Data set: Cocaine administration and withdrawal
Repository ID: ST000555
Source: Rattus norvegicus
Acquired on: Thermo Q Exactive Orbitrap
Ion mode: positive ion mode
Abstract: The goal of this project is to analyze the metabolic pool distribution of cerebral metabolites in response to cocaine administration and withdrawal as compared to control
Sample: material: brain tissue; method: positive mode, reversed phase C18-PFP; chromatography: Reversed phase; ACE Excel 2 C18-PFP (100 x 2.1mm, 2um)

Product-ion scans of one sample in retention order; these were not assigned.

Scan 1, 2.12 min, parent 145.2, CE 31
85.1 100
127.1 41
86.1 7
103.1 5

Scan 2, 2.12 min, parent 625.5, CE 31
564.0 100
503.2 37
540.2 20
504.0 19
572.0 15
607.3 14
579.5 12
608.0 11
419.0 11
601.7 9
613.6 8
256.1 6
604.6 6
532.2 6
185.1 5
391.1 5
580.2 5
494.5 4
609.2 4

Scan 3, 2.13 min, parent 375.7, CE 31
157.1 100
185.0 98
235.0 52
336.3 41
207.1 37
242.2 22
358.1 22
280.3 20
252.6 16
334.8 16
330.8 14
364.7 13
186.1 11
156.0 11
361.3 10
357.1 10
271.1 8
256.1 8
158.1 8
335.4 6
332.1 6
136.0 5
362.0 5
340.2 5
215.8 5
266.7 4
129.1 4
236.1 4

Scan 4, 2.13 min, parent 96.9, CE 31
69.1 100
79.2 93
55.2 26
68.2 13
97.2 5

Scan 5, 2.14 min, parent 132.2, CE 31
86.2 100

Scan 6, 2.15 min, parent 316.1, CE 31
270.1 100
271.1 13

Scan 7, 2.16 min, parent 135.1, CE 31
89.1 100

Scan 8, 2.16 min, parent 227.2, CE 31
209.2 100
100.2 6
129.2 4

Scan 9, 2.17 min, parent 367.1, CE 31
349.1 100
229.2 12
331.2 11

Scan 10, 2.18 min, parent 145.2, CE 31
85.1 100
127.0 42
86.1 6
103.1 4

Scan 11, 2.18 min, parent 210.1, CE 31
192.2 100
193.2 42
191.2 27

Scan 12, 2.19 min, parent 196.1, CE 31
154.1 100
137.1 45
179.1 6

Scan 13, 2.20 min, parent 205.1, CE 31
188.1 100

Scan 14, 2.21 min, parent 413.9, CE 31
210.1 100
205.1 88
188.1 33
192.1 18
193.1 7
191.1 5

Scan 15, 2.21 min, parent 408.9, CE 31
205.2 100
188.1 24

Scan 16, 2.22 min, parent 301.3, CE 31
244.2 100
145.1 99
286.2 79
201.1 68
159.1 49
245.2 44
202.2 22
160.2 19
287.3 17
203.2 17
230.2 13
220.3 11
271.2 11
146.2 11
101.1 10
187.1 7
242.2 6
229.3 6
204.3 5
243.3 5
246.2 4
188.2 4
216.3 4
171.2 4

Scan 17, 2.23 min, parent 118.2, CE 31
72.1 100

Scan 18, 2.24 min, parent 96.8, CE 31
69.2 100
79.1 82
55.2 27
88.1 9
97.1 9
67.2 7

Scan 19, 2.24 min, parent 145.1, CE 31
85.1 100
127.1 43
118.1 7
86.1 6
103.1 5

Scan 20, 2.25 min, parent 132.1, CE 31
86.2 100

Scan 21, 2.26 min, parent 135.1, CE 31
89.1 100

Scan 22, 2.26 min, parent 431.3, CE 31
419.3 100
414.4 18
349.8 16
203.1 15
413.4 12
335.8 11
358.9 7
344.7 6
402.0 6
157.1 5
343.1 5
345.3 5
317.3 5

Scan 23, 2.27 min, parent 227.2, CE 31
209.2 100
100.2 4

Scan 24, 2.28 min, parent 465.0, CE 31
444.2 100
452.9 27
189.1 11
446.3 6
438.1 5
396.0 5
317.3 4

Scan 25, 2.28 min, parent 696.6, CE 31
545.0 100
631.0 68
687.4 67
640.1 64
678.6 47
688.1 46
674.4 41
622.0 34
602.6 34
536.0 30
446.3 20
575.3 18
675.2 18
317.3 18
613.0 17
665.5 17
671.3 15
572.1 15
646.1 14
670.0 13
428.4 13
545.8 12
679.5 11
593.8 11
557.3 11
537.1 10
444.1 9
632.0 9

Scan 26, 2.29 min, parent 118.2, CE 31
72.1 100

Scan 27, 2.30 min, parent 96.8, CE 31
69.2 100
79.3 70
55.1 56
68.3 30
70.2 14
97.1 7

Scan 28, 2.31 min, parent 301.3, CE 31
244.2 100
201.2 56
145.1 42
220.2 28
160.1 22
245.2 17
159.2 13
203.2 11
202.2 8
229.3 7
242.2 6
101.2 6
230.3 6
146.1 5
221.3 4

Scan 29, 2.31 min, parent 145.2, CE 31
85.1 100
127.1 43
86.1 6
103.2 5

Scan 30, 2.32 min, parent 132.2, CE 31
86.3 100

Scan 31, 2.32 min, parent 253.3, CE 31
225.2 100
226.3 9

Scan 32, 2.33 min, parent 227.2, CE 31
209.2 100
100.1 6
210.2 5

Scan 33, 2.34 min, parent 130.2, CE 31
74.1 100
130.2 49
57.1 17
84.2 8
112.1 6
75.2 4

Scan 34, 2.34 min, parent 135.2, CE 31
89.1 100

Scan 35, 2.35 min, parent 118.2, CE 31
72.1 100

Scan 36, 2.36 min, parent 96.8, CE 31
79.1 100
69.1 98
68.0 14

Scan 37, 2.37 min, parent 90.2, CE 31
72.1 100
62.1 18
73.2 9
61.4 8

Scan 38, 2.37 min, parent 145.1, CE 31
85.1 100
127.1 45
86.1 6
103.2 5

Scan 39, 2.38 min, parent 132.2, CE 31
86.1 100

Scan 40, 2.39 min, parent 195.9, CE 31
163.9 100
178.1 6
154.1 5
177.0 4

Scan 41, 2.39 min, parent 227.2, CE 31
209.2 100
100.1 6
210.3 4

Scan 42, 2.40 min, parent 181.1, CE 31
134.1 100
133.2 59
149.0 57
135.1 28
163.1 24
138.1 15
162.1 10
164.1 8
152.1 6
132.1 4

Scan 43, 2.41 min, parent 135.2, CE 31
89.2 100

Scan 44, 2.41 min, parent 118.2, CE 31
72.1 100

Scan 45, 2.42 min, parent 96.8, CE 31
69.2 100
79.1 72
55.0 43
97.1 12
57.2 9
68.2 8
80.1 5

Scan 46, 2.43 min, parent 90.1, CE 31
72.0 100
62.0 23
73.1 9
61.0 7

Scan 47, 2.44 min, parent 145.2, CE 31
85.1 100
127.1 45
86.1 6
103.2 5

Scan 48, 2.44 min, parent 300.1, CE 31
283.2 100

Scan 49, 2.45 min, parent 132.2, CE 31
86.1 100

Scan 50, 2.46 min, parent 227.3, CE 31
209.2 100
100.2 6
210.2 6

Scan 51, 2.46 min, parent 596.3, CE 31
460.6 100
501.8 63
488.0 49
502.5 37
452.4 16
493.1 15
526.3 13
525.6 8
403.9 5
488.9 5
